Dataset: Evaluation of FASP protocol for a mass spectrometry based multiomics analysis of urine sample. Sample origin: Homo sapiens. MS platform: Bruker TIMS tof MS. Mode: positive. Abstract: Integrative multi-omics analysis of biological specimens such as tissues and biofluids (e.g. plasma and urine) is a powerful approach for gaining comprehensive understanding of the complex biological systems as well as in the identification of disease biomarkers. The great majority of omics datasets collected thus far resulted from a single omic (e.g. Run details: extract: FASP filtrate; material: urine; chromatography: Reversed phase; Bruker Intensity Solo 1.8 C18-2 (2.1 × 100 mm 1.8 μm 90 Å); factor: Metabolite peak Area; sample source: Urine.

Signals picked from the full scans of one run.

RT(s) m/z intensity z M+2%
336 152.032 3.4e3 - -
336 283.163 3.0e3 - -
336 363.036 3.0e3 - -
336 227.136 2.1e3 - -
336 333.111 2.1e3 - -
336 94.064 1.8e3 - -
336 394.108 1.7e3 - -
336 192.100 7.0e3 - -
336 165.137 6.2e3 - -
336 551.228 6.1e3 1 -
336 124.038 4.8e3 - -
336 236.089 4.6e3 - -
336 412.153 3.7e3 1 -
336 496.144 2.3e3 1 -
336 231.167 2.3e3 - -
336 256.105 2.2e3 - -
336 251.136 2.1e3 - -
336 423.193 2.0e3 - -
337 229.152 9.4e3 1 -
337 263.099 8.7e3 1 -
337 314.088 6.5e3 1 -
337 259.198 5.5e3 1 -
337 176.105 5.1e3 - -
337 84.080 4.4e3 - -
337 206.040 4.1e3 - -
337 152.069 3.6e3 - -
337 158.094 3.3e3 - -
337 177.101 2.9e3 - -
337 84.043 2.4e3 - -
337 228.111 2.4e3 - -
337 132.079 2.1e3 - -
337 120.079 1.9e3 - -
337 360.124 1.9e3 - -
337 146.094 1.9e3 - -
337 392.996 1.8e3 - -
338 208.131 6.7e3 - -
338 129.064 6.7e3 - -
338 535.233 5.0e3 1 -
338 195.110 4.0e3 - -
338 226.087 3.9e3 - -
338 156.075 2.9e3 - -
338 295.124 2.7e3 - -
338 82.064 2.6e3 - -
338 222.072 2.6e3 - -
338 583.193 2.3e3 - -
338 290.193 2.0e3 - -
338 163.121 1.9e3 - -
338 289.122 1.8e3 - -
338 241.115 3.6e3 - -
338 328.135 2.4e3 - -
338 243.167 2.1e3 - -
338 222.110 2.0e3 - -
338 166.048 2.0e3 - -
338 265.086 1.9e3 - -
338 53.038 1.9e3 - -
339 527.228 4.1e3 1 -
339 299.156 3.9e3 1 -
339 459.167 2.7e3 1 -
339 269.109 2.1e3 - -
339 398.126 1.9e3 1 -
339 526.099 1.8e3 - -
339 382.108 1.7e3 - -
339 249.130 1.7e3 - -
339 210.073 2.3e3 - -
339 406.155 2.3e3 - -
339 368.093 2.2e3 - -
339 297.177 2.1e3 - -
339 355.083 2.0e3 - -
339 273.141 2.0e3 - -
339 330.162 1.9e3 - -
339 316.098 1.9e3 - -
339 340.146 1.7e3 - -
340 362.151 9.3e3 1 -
340 229.115 9.0e3 - -
340 208.111 5.6e3 - -
340 132.100 5.6e3 - -
340 373.094 5.5e3 1 -
340 348.172 5.0e3 1 -
340 292.118 4.4e3 - -
340 344.141 4.3e3 1 -
340 315.151 4.2e3 - -
340 68.049 2.8e3 - -
340 326.155 2.2e3 - -
340 445.141 2.1e3 1 -
340 184.095 2.1e3 - -
340 316.172 2.1e3 - -
340 72.044 1.8e3 - -
340 540.114 7.0e3 1 15
340 311.157 4.8e3 1 -
340 359.092 4.5e3 - -
340 70.028 4.2e3 - -
340 272.121 3.8e3 - -
340 69.033 3.0e3 - -
340 605.211 2.5e3 1 -
340 504.212 2.3e3 - -
340 184.059 1.7e3 - -
340 231.058 1.7e3 - -
341 230.009 4.7e3 - -
341 354.077 3.1e3 - -
341 551.202 3.1e3 - -
341 294.098 2.8e3 - -
341 226.116 2.5e3 - -
341 376.119 6.1e3 - -
341 356.093 4.0e3 - -
341 409.167 3.3e3 1 -
341 150.053 3.2e3 - -
341 270.076 1.9e3 - -
342 183.063 5.7e3 - -
342 250.108 5.4e3 - -
342 143.116 5.0e3 - -
342 381.074 4.3e3 - -
342 98.059 3.1e3 - -
342 46.065 2.8e3 - -
342 332.130 2.6e3 - -
342 288.131 2.5e3 - -
342 391.226 2.2e3 - -
342 225.121 1.8e3 - -
343 334.157 3.4e3 1 -
343 233.082 3.3e3 - -
343 169.059 2.6e3 - -
343 366.115 2.0e3 - -
343 301.045 2.0e3 - -
343 584.259 8.3e3 1 -
343 244.151 2.4e3 - -
343 176.068 1.9e3 - -
343 228.131 1.7e3 - -
344 422.208 9.4e3 1 -
344 292.099 9.3e3 1 -
344 352.098 7.3e3 - -
344 411.135 2.8e3 - -
344 330.144 2.8e3 - -
344 375.183 2.6e3 1 -
344 204.084 2.5e3 - -
344 284.019 2.3e3 - -
344 366.133 2.2e3 - -
344 224.125 8.0e3 - -
344 187.142 6.6e3 - -
344 187.178 4.6e3 1 -
344 261.214 2.4e3 - -
344 214.141 1.7e3 - -
345 204.157 3.5e3 - -
345 178.120 2.1e3 - -
345 417.098 2.1e3 - -
345 312.150 2.1e3 - -
345 361.098 7.0e3 1 -
345 288.177 4.4e3 - -
345 368.141 3.7e3 1 -
345 502.063 2.0e3 - -
345 237.157 1.9e3 - -
346 329.113 3.3e3 1 -
346 359.140 2.0e3 - -
346 215.137 2.0e3 - -
346 115.074 1.7e3 - -
347 505.171 8.6e3 1 -
347 255.094 7.0e3 1 -
347 393.122 6.5e3 1 -
347 277.076 4.1e3 1 -
347 368.093 3.8e3 1 -
347 291.103 3.7e3 - -
347 133.084 3.7e3 - -
347 328.171 2.7e3 - -
347 309.114 2.3e3 1 -
347 151.085 2.2e3 - -
347 387.182 2.1e3 - -
347 219.045 2.0e3 - -
347 215.088 1.9e3 - -
347 286.161 1.8e3 - -
347 302.192 9.5e3 1 -
347 274.161 5.8e3 1 -
347 331.096 4.8e3 1 -
347 278.107 4.4e3 - -
347 238.115 4.0e3 - -
347 136.060 3.8e3 - -
347 238.069 3.4e3 - -
347 517.196 2.2e3 - -
347 168.111 2.0e3 - -
347 378.112 1.9e3 - -
348 126.053 5.7e3 - -
348 269.146 5.2e3 - -
348 210.121 4.0e3 1 -
348 176.035 3.2e3 - -
348 627.137 2.8e3 1 -
348 69.044 2.6e3 - -
348 182.041 2.3e3 - -
348 302.083 2.1e3 - -
348 358.156 2.1e3 - -
348 339.066 2.1e3 - -
348 81.033 1.8e3 - -
348 255.131 9.8e3 - -
348 342.082 4.6e3 - -
348 286.071 2.2e3 - -
348 283.163 1.9e3 - -
348 309.177 1.8e3 - -
349 375.208 4.6e3 1 -
349 243.167 3.6e3 - -
349 277.115 3.4e3 - -
349 407.180 3.3e3 1 -
349 448.188 3.3e3 1 -
349 190.084 3.1e3 - -
349 357.197 2.9e3 - -
